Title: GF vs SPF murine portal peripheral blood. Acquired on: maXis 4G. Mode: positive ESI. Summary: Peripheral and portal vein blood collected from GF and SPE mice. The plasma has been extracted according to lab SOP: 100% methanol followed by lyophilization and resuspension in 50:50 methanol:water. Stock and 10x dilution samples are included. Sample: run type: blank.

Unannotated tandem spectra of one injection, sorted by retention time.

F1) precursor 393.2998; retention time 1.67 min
m/z: 159.116 Int.: 123
m/z: 171.097 Int.: 180
m/z: 231.003 Int.: 184
m/z: 233.024 Int.: 215
m/z: 295.344 Int.: 154
m/z: 313.133 Int.: 123
m/z: 360.963 Int.: 162
m/z: 365.010 Int.: 167
m/z: 365.145 Int.: 145
m/z: 393.297 Int.: 1000

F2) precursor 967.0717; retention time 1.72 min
m/z: 115.037 Int.: 208
m/z: 212.915 Int.: 173
m/z: 221.929 Int.: 213
m/z: 246.922 Int.: 277
m/z: 411.939 Int.: 163
m/z: 414.876 Int.: 208
m/z: 707.399 Int.: 188
m/z: 719.796 Int.: 193
m/z: 921.774 Int.: 193
m/z: 922.015 Int.: 1000

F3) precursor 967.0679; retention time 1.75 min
m/z: 185.946 Int.: 95
m/z: 194.954 Int.: 113
m/z: 228.907 Int.: 95
m/z: 233.075 Int.: 143
m/z: 246.938 Int.: 134
m/z: 362.837 Int.: 104
m/z: 515.755 Int.: 128
m/z: 790.012 Int.: 119
m/z: 922.004 Int.: 1000
m/z: 923.014 Int.: 173

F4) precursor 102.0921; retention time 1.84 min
m/z: 79.020 Int.: 104
m/z: 84.962 Int.: 309
m/z: 97.029 Int.: 186
m/z: 100.013 Int.: 63
m/z: 102.092 Int.: 1000

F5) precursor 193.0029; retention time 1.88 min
m/z: 84.959 Int.: 540
m/z: 102.972 Int.: 241
m/z: 146.941 Int.: 265
m/z: 146.996 Int.: 164
m/z: 148.041 Int.: 136
m/z: 165.006 Int.: 136
m/z: 174.992 Int.: 583
m/z: 175.968 Int.: 148
m/z: 183.016 Int.: 244
m/z: 193.005 Int.: 1000

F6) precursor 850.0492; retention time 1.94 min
m/z: 175.989 Int.: 91
m/z: 227.927 Int.: 120
m/z: 246.927 Int.: 71
m/z: 431.947 Int.: 72
m/z: 512.421 Int.: 59
m/z: 543.967 Int.: 75
m/z: 675.995 Int.: 100
m/z: 772.819 Int.: 59
m/z: 807.999 Int.: 1000
m/z: 809.004 Int.: 267

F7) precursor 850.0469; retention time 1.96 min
m/z: 172.990 Int.: 48
m/z: 451.955 Int.: 79
m/z: 543.962 Int.: 41
m/z: 544.982 Int.: 68
m/z: 635.971 Int.: 49
m/z: 675.991 Int.: 139
m/z: 807.999 Int.: 1000
m/z: 809.007 Int.: 181
m/z: 850.046 Int.: 161

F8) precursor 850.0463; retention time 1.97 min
m/z: 175.987 Int.: 77
m/z: 236.962 Int.: 92
m/z: 245.938 Int.: 80
m/z: 250.912 Int.: 67
m/z: 319.937 Int.: 102
m/z: 460.981 Int.: 75
m/z: 543.974 Int.: 114
m/z: 675.978 Int.: 77
m/z: 807.998 Int.: 1000
m/z: 808.999 Int.: 210

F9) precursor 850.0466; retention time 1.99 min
m/z: 215.968 Int.: 58
m/z: 299.926 Int.: 69
m/z: 302.935 Int.: 53
m/z: 431.948 Int.: 73
m/z: 504.465 Int.: 51
m/z: 676.017 Int.: 54
m/z: 808.001 Int.: 1000
m/z: 808.067 Int.: 57
m/z: 809.011 Int.: 147
m/z: 850.045 Int.: 180

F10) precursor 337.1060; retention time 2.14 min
m/z: 158.997 Int.: 132
m/z: 232.892 Int.: 98
m/z: 247.053 Int.: 105
m/z: 249.935 Int.: 118
m/z: 263.942 Int.: 118
m/z: 266.911 Int.: 115
m/z: 285.795 Int.: 112
m/z: 299.901 Int.: 125
m/z: 318.915 Int.: 150
m/z: 337.104 Int.: 1000

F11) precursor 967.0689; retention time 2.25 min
m/z: 249.895 Int.: 125
m/z: 258.958 Int.: 93
m/z: 527.042 Int.: 102
m/z: 625.191 Int.: 108
m/z: 670.887 Int.: 96
m/z: 677.982 Int.: 93
m/z: 725.680 Int.: 125
m/z: 777.148 Int.: 122
m/z: 778.830 Int.: 96
m/z: 922.016 Int.: 1000

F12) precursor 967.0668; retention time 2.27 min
m/z: 358.948 Int.: 103
m/z: 451.956 Int.: 136
m/z: 472.931 Int.: 120
m/z: 593.286 Int.: 120
m/z: 678.000 Int.: 159
m/z: 694.724 Int.: 106
m/z: 697.742 Int.: 106
m/z: 762.935 Int.: 140
m/z: 922.009 Int.: 1000
m/z: 923.013 Int.: 282

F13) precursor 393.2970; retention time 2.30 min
m/z: 188.902 Int.: 174
m/z: 192.912 Int.: 143
m/z: 192.953 Int.: 174
m/z: 229.965 Int.: 143
m/z: 264.924 Int.: 126
m/z: 305.029 Int.: 152
m/z: 313.221 Int.: 191
m/z: 334.027 Int.: 139
m/z: 342.371 Int.: 170
m/z: 393.295 Int.: 1000

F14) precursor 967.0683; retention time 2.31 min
m/z: 143.056 Int.: 116
m/z: 218.972 Int.: 134
m/z: 277.936 Int.: 113
m/z: 289.944 Int.: 106
m/z: 340.969 Int.: 148
m/z: 565.912 Int.: 109
m/z: 666.306 Int.: 144
m/z: 756.736 Int.: 144
m/z: 816.252 Int.: 123
m/z: 922.005 Int.: 1000

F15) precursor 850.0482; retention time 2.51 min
m/z: 175.988 Int.: 85
m/z: 176.992 Int.: 85
m/z: 227.929 Int.: 89
m/z: 236.962 Int.: 60
m/z: 362.786 Int.: 65
m/z: 563.966 Int.: 73
m/z: 642.284 Int.: 54
m/z: 807.999 Int.: 1000
m/z: 809.007 Int.: 187
m/z: 850.046 Int.: 171

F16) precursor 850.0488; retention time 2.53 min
m/z: 232.919 Int.: 102
m/z: 236.959 Int.: 112
m/z: 245.939 Int.: 98
m/z: 246.918 Int.: 90
m/z: 268.931 Int.: 59
m/z: 432.216 Int.: 59
m/z: 563.966 Int.: 70
m/z: 808.001 Int.: 1000
m/z: 809.026 Int.: 107
m/z: 809.999 Int.: 64

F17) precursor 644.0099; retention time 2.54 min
m/z: 143.007 Int.: 104
m/z: 187.903 Int.: 107
m/z: 281.037 Int.: 110
m/z: 322.870 Int.: 107
m/z: 405.891 Int.: 113
m/z: 410.345 Int.: 131
m/z: 448.103 Int.: 128
m/z: 472.408 Int.: 110
m/z: 557.222 Int.: 113
m/z: 644.012 Int.: 1000

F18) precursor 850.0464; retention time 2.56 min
m/z: 210.923 Int.: 71
m/z: 227.925 Int.: 75
m/z: 276.971 Int.: 53
m/z: 319.937 Int.: 82
m/z: 330.938 Int.: 65
m/z: 675.994 Int.: 93
m/z: 808.008 Int.: 1000
m/z: 809.013 Int.: 213
m/z: 810.012 Int.: 85
m/z: 850.053 Int.: 187

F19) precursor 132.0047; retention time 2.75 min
m/z: 84.961 Int.: 1000
m/z: 85.963 Int.: 96
m/z: 86.098 Int.: 182
m/z: 90.904 Int.: 217
m/z: 93.023 Int.: 146
m/z: 102.972 Int.: 51
m/z: 104.012 Int.: 116
m/z: 112.968 Int.: 111
m/z: 120.024 Int.: 210
m/z: 125.964 Int.: 81

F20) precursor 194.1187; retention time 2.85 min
m/z: 81.073 Int.: 70
m/z: 107.964 Int.: 122
m/z: 135.044 Int.: 351
m/z: 136.049 Int.: 92
m/z: 148.989 Int.: 64
m/z: 152.955 Int.: 68
m/z: 153.087 Int.: 57
m/z: 170.958 Int.: 65
m/z: 184.952 Int.: 51
m/z: 194.117 Int.: 1000

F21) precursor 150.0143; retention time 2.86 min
m/z: 77.038 Int.: 183
m/z: 84.961 Int.: 240
m/z: 107.018 Int.: 221
m/z: 128.985 Int.: 178
m/z: 130.959 Int.: 221
m/z: 131.931 Int.: 173
m/z: 132.000 Int.: 620
m/z: 134.041 Int.: 173
m/z: 139.040 Int.: 183
m/z: 150.016 Int.: 1000

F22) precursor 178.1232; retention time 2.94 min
m/z: 80.056 Int.: 85
m/z: 84.962 Int.: 183
m/z: 119.050 Int.: 137
m/z: 128.951 Int.: 97
m/z: 131.004 Int.: 263
m/z: 149.015 Int.: 241
m/z: 150.015 Int.: 266
m/z: 152.019 Int.: 141
m/z: 161.099 Int.: 90
m/z: 178.124 Int.: 1000

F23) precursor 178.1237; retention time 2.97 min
m/z: 91.055 Int.: 96
m/z: 117.932 Int.: 140
m/z: 131.000 Int.: 156
m/z: 132.007 Int.: 148
m/z: 135.941 Int.: 99
m/z: 149.019 Int.: 166
m/z: 150.020 Int.: 169
m/z: 153.967 Int.: 101
m/z: 158.967 Int.: 99
m/z: 178.124 Int.: 1000

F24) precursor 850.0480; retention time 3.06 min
m/z: 236.954 Int.: 86
m/z: 245.938 Int.: 139
m/z: 276.983 Int.: 81
m/z: 299.927 Int.: 65
m/z: 543.951 Int.: 63
m/z: 675.986 Int.: 97
m/z: 807.999 Int.: 1000
m/z: 808.090 Int.: 74
m/z: 809.009 Int.: 229
m/z: 850.051 Int.: 86

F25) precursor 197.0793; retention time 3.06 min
m/z: 84.960 Int.: 353
m/z: 106.941 Int.: 279
m/z: 123.045 Int.: 1000
m/z: 125.963 Int.: 515
m/z: 126.958 Int.: 515
m/z: 133.956 Int.: 485
m/z: 139.004 Int.: 426
m/z: 144.013 Int.: 544
m/z: 176.009 Int.: 471
m/z: 179.142 Int.: 471

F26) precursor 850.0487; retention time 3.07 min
m/z: 243.941 Int.: 105
m/z: 245.935 Int.: 137
m/z: 246.920 Int.: 147
m/z: 447.058 Int.: 90
m/z: 563.958 Int.: 103
m/z: 563.990 Int.: 92
m/z: 675.986 Int.: 284
m/z: 808.000 Int.: 1000
m/z: 809.003 Int.: 500
m/z: 850.049 Int.: 137

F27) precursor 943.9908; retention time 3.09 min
m/z: 83.026 Int.: 159
m/z: 319.173 Int.: 150
m/z: 323.107 Int.: 208
m/z: 462.910 Int.: 174
m/z: 593.866 Int.: 266
m/z: 607.335 Int.: 188
m/z: 683.777 Int.: 198
m/z: 739.947 Int.: 169
m/z: 819.908 Int.: 179
m/z: 943.994 Int.: 1000

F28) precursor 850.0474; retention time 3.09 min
m/z: 185.946 Int.: 72
m/z: 236.964 Int.: 114
m/z: 247.943 Int.: 152
m/z: 256.965 Int.: 103
m/z: 319.937 Int.: 128
m/z: 431.965 Int.: 92
m/z: 675.983 Int.: 125
m/z: 807.998 Int.: 1000
m/z: 808.998 Int.: 246
m/z: 850.049 Int.: 219

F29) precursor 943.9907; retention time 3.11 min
m/z: 260.948 Int.: 101
m/z: 348.972 Int.: 114
m/z: 390.856 Int.: 124
m/z: 458.448 Int.: 114
m/z: 510.482 Int.: 96
m/z: 566.378 Int.: 124
m/z: 684.881 Int.: 98
m/z: 710.244 Int.: 116
m/z: 721.246 Int.: 101
m/z: 943.991 Int.: 1000

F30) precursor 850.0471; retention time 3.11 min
m/z: 225.933 Int.: 65
m/z: 235.982 Int.: 75
m/z: 245.933 Int.: 148
m/z: 583.871 Int.: 66
m/z: 655.970 Int.: 67
m/z: 808.001 Int.: 1000
m/z: 808.989 Int.: 299
m/z: 809.580 Int.: 76
m/z: 810.020 Int.: 65
m/z: 850.044 Int.: 150

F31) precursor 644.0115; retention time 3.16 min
m/z: 272.003 Int.: 181
m/z: 315.149 Int.: 185
m/z: 329.969 Int.: 205
m/z: 355.855 Int.: 173
m/z: 459.415 Int.: 193
m/z: 494.953 Int.: 169
m/z: 523.911 Int.: 165
m/z: 538.515 Int.: 169
m/z: 556.006 Int.: 185
m/z: 644.012 Int.: 1000

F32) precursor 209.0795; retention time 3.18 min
m/z: 84.959 Int.: 142
m/z: 133.005 Int.: 91
m/z: 143.997 Int.: 124
m/z: 162.997 Int.: 133
m/z: 166.051 Int.: 100
m/z: 166.111 Int.: 135
m/z: 184.008 Int.: 142
m/z: 185.020 Int.: 96
m/z: 191.067 Int.: 87
m/z: 209.078 Int.: 1000

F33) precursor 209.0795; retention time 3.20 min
m/z: 84.960 Int.: 115
m/z: 119.004 Int.: 76
m/z: 125.989 Int.: 69
m/z: 131.050 Int.: 55
m/z: 143.996 Int.: 94
m/z: 164.971 Int.: 55
m/z: 176.981 Int.: 81
m/z: 179.105 Int.: 72
m/z: 187.131 Int.: 69
m/z: 209.079 Int.: 1000

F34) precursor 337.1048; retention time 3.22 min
m/z: 128.986 Int.: 199
m/z: 180.890 Int.: 158
m/z: 181.076 Int.: 249
m/z: 185.010 Int.: 204
m/z: 216.924 Int.: 163
m/z: 232.985 Int.: 177
m/z: 264.025 Int.: 181
m/z: 264.932 Int.: 163
m/z: 279.023 Int.: 190
m/z: 337.104 Int.: 1000

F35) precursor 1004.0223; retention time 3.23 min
m/z: 86.097 Int.: 110
m/z: 322.792 Int.: 105
m/z: 462.439 Int.: 117
m/z: 539.656 Int.: 117
m/z: 715.866 Int.: 130
m/z: 893.561 Int.: 140
m/z: 922.022 Int.: 117
m/z: 943.999 Int.: 1000
m/z: 944.969 Int.: 107
m/z: 945.021 Int.: 194

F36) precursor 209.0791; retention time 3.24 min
m/z: 84.960 Int.: 193
m/z: 97.991 Int.: 115
m/z: 139.012 Int.: 128
m/z: 143.997 Int.: 89
m/z: 149.020 Int.: 80
m/z: 149.061 Int.: 125
m/z: 151.040 Int.: 132
m/z: 166.976 Int.: 113
m/z: 184.990 Int.: 93
m/z: 209.079 Int.: 1000

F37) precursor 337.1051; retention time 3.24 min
m/z: 123.042 Int.: 166
m/z: 172.944 Int.: 199
m/z: 181.083 Int.: 311
m/z: 185.022 Int.: 183
m/z: 259.973 Int.: 154
m/z: 263.917 Int.: 174
m/z: 274.931 Int.: 170
m/z: 277.895 Int.: 154
m/z: 288.069 Int.: 158
m/z: 337.106 Int.: 1000

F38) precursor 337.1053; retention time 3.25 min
m/z: 179.044 Int.: 76
m/z: 181.083 Int.: 219
m/z: 195.044 Int.: 81
m/z: 278.975 Int.: 85
m/z: 292.993 Int.: 112
m/z: 295.194 Int.: 99
m/z: 297.961 Int.: 93
m/z: 299.079 Int.: 85
m/z: 308.903 Int.: 136
m/z: 337.106 Int.: 1000

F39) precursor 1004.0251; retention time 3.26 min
m/z: 181.083 Int.: 88
m/z: 283.871 Int.: 116
m/z: 474.805 Int.: 88
m/z: 490.835 Int.: 90
m/z: 538.755 Int.: 90
m/z: 683.851 Int.: 136
m/z: 774.300 Int.: 90
m/z: 784.464 Int.: 88
m/z: 943.995 Int.: 1000
m/z: 944.987 Int.: 95

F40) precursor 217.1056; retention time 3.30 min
m/z: 84.960 Int.: 198
m/z: 100.991 Int.: 203
m/z: 128.996 Int.: 193
m/z: 131.002 Int.: 300
m/z: 133.929 Int.: 188
m/z: 157.014 Int.: 285
m/z: 165.012 Int.: 382
m/z: 172.957 Int.: 179
m/z: 193.011 Int.: 386
m/z: 217.108 Int.: 1000

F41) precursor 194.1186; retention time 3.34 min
m/z: 108.961 Int.: 201
m/z: 135.045 Int.: 586
m/z: 151.952 Int.: 218
m/z: 155.026 Int.: 240
m/z: 170.978 Int.: 201
m/z: 171.067 Int.: 224
m/z: 171.958 Int.: 246
m/z: 177.051 Int.: 240
m/z: 192.020 Int.: 268
m/z: 194.116 Int.: 1000

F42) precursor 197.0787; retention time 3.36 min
m/z: 123.046 Int.: 188
m/z: 125.021 Int.: 117
m/z: 130.002 Int.: 79
m/z: 133.036 Int.: 94
m/z: 139.075 Int.: 90
m/z: 154.969 Int.: 123
m/z: 174.063 Int.: 96
m/z: 175.027 Int.: 73
m/z: 190.965 Int.: 69
m/z: 197.080 Int.: 1000

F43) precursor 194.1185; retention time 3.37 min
m/z: 99.047 Int.: 158
m/z: 107.960 Int.: 174
m/z: 135.043 Int.: 850
m/z: 138.066 Int.: 387
m/z: 140.013 Int.: 182
m/z: 141.977 Int.: 186
m/z: 151.952 Int.: 399
m/z: 159.087 Int.: 154
m/z: 163.994 Int.: 174
m/z: 194.117 Int.: 1000

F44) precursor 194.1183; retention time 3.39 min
m/z: 97.065 Int.: 137
m/z: 110.959 Int.: 140
m/z: 123.045 Int.: 137
m/z: 131.008 Int.: 117
m/z: 132.078 Int.: 106
m/z: 138.066 Int.: 160
m/z: 152.947 Int.: 103
m/z: 163.966 Int.: 106
m/z: 188.965 Int.: 154
m/z: 194.120 Int.: 1000

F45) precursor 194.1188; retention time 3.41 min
m/z: 84.958 Int.: 234
m/z: 107.049 Int.: 260
m/z: 128.985 Int.: 253
m/z: 131.989 Int.: 253
m/z: 138.061 Int.: 331
m/z: 151.956 Int.: 480
m/z: 152.963 Int.: 253
m/z: 175.114 Int.: 247
m/z: 187.020 Int.: 247
m/z: 194.121 Int.: 1000

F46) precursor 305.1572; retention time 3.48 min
m/z: 84.046 Int.: 231
m/z: 138.966 Int.: 201
m/z: 145.064 Int.: 183
m/z: 166.950 Int.: 354
m/z: 170.029 Int.: 231
m/z: 204.922 Int.: 210
m/z: 226.043 Int.: 214
m/z: 253.060 Int.: 188
m/z: 267.008 Int.: 214
m/z: 305.155 Int.: 1000

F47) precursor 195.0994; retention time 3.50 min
m/z: 131.001 Int.: 115
m/z: 135.046 Int.: 142
m/z: 140.061 Int.: 98
m/z: 144.999 Int.: 113
m/z: 151.106 Int.: 100
m/z: 154.067 Int.: 103
m/z: 167.085 Int.: 118
m/z: 169.012 Int.: 125
m/z: 182.091 Int.: 127
m/z: 195.099 Int.: 1000

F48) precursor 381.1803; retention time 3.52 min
m/z: 176.933 Int.: 82
m/z: 187.065 Int.: 156
m/z: 205.076 Int.: 509
m/z: 223.086 Int.: 104
m/z: 233.070 Int.: 1000
m/z: 234.079 Int.: 91
m/z: 239.816 Int.: 77
m/z: 251.083 Int.: 571
m/z: 335.173 Int.: 209
m/z: 345.158 Int.: 85

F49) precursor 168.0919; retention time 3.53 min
m/z: 84.961 Int.: 673
m/z: 102.973 Int.: 74
m/z: 109.065 Int.: 96
m/z: 111.044 Int.: 82
m/z: 112.052 Int.: 116
m/z: 121.053 Int.: 275
m/z: 123.078 Int.: 73
m/z: 125.985 Int.: 171
m/z: 143.995 Int.: 136
m/z: 168.090 Int.: 1000

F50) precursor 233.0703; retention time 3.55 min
m/z: 141.962 Int.: 124
m/z: 147.033 Int.: 327
m/z: 165.046 Int.: 137
m/z: 177.928 Int.: 117
m/z: 187.063 Int.: 305
m/z: 190.973 Int.: 106
m/z: 205.080 Int.: 372
m/z: 207.063 Int.: 93
m/z: 223.089 Int.: 345
m/z: 233.070 Int.: 1000

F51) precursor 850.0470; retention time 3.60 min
m/z: 243.939 Int.: 116
m/z: 248.915 Int.: 172
m/z: 355.055 Int.: 134
m/z: 411.942 Int.: 132
m/z: 497.748 Int.: 129
m/z: 583.977 Int.: 129
m/z: 675.994 Int.: 139
m/z: 807.988 Int.: 1000
m/z: 808.991 Int.: 279
m/z: 850.056 Int.: 195

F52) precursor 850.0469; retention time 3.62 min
m/z: 212.917 Int.: 108
m/z: 228.929 Int.: 100
m/z: 245.939 Int.: 112
m/z: 261.853 Int.: 85
m/z: 355.032 Int.: 80
m/z: 523.954 Int.: 78
m/z: 675.982 Int.: 114
m/z: 808.001 Int.: 1000
m/z: 808.997 Int.: 180
m/z: 850.057 Int.: 166

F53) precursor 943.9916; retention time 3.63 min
m/z: 297.040 Int.: 185
m/z: 345.029 Int.: 125
m/z: 411.067 Int.: 125
m/z: 434.928 Int.: 133
m/z: 485.519 Int.: 129
m/z: 650.604 Int.: 161
m/z: 666.820 Int.: 129
m/z: 882.610 Int.: 133
m/z: 940.973 Int.: 169
m/z: 943.992 Int.: 1000

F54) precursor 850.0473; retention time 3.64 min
m/z: 215.969 Int.: 62
m/z: 227.924 Int.: 74
m/z: 246.919 Int.: 61
m/z: 247.931 Int.: 97
m/z: 335.076 Int.: 55
m/z: 583.977 Int.: 83
m/z: 677.981 Int.: 58
m/z: 808.004 Int.: 1000
m/z: 808.996 Int.: 180
m/z: 850.049 Int.: 118

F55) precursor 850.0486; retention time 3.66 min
m/z: 166.956 Int.: 92
m/z: 227.927 Int.: 184
m/z: 248.925 Int.: 80
m/z: 319.924 Int.: 105
m/z: 563.963 Int.: 87
m/z: 675.990 Int.: 154
m/z: 707.763 Int.: 82
m/z: 807.999 Int.: 1000
m/z: 808.978 Int.: 192
m/z: 850.049 Int.: 232

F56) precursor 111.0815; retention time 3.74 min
m/z: 77.999 Int.: 224
m/z: 81.068 Int.: 69
m/z: 82.998 Int.: 87
m/z: 87.006 Int.: 1000
m/z: 88.004 Int.: 83
m/z: 96.010 Int.: 469
m/z: 97.008 Int.: 146
m/z: 99.015 Int.: 173
m/z: 107.026 Int.: 88
m/z: 111.080 Int.: 361

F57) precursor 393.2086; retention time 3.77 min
m/z: 137.087 Int.: 36
m/z: 144.914 Int.: 31
m/z: 149.027 Int.: 80
m/z: 239.964 Int.: 31
m/z: 301.009 Int.: 38
m/z: 319.110 Int.: 29
m/z: 338.972 Int.: 32
m/z: 349.007 Int.: 32
m/z: 355.150 Int.: 31
m/z: 393.211 Int.: 1000

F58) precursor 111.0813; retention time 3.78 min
m/z: 78.001 Int.: 157
m/z: 79.019 Int.: 150
m/z: 87.004 Int.: 870
m/z: 88.007 Int.: 214
m/z: 96.011 Int.: 1000
m/z: 97.013 Int.: 115
m/z: 98.989 Int.: 105
m/z: 99.014 Int.: 354
m/z: 105.015 Int.: 152
m/z: 111.080 Int.: 711

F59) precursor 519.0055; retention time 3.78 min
m/z: 134.048 Int.: 162
m/z: 292.941 Int.: 158
m/z: 328.969 Int.: 239
m/z: 357.054 Int.: 202
m/z: 402.951 Int.: 263
m/z: 420.897 Int.: 174
m/z: 428.071 Int.: 178
m/z: 442.985 Int.: 162
m/z: 507.495 Int.: 1000
m/z: 508.001 Int.: 194

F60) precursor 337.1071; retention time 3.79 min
m/z: 84.046 Int.: 196
m/z: 149.017 Int.: 171
m/z: 175.031 Int.: 154
m/z: 225.050 Int.: 175
m/z: 232.975 Int.: 157
m/z: 266.176 Int.: 182
m/z: 304.981 Int.: 171
m/z: 320.073 Int.: 164
m/z: 330.842 Int.: 146
m/z: 337.105 Int.: 1000
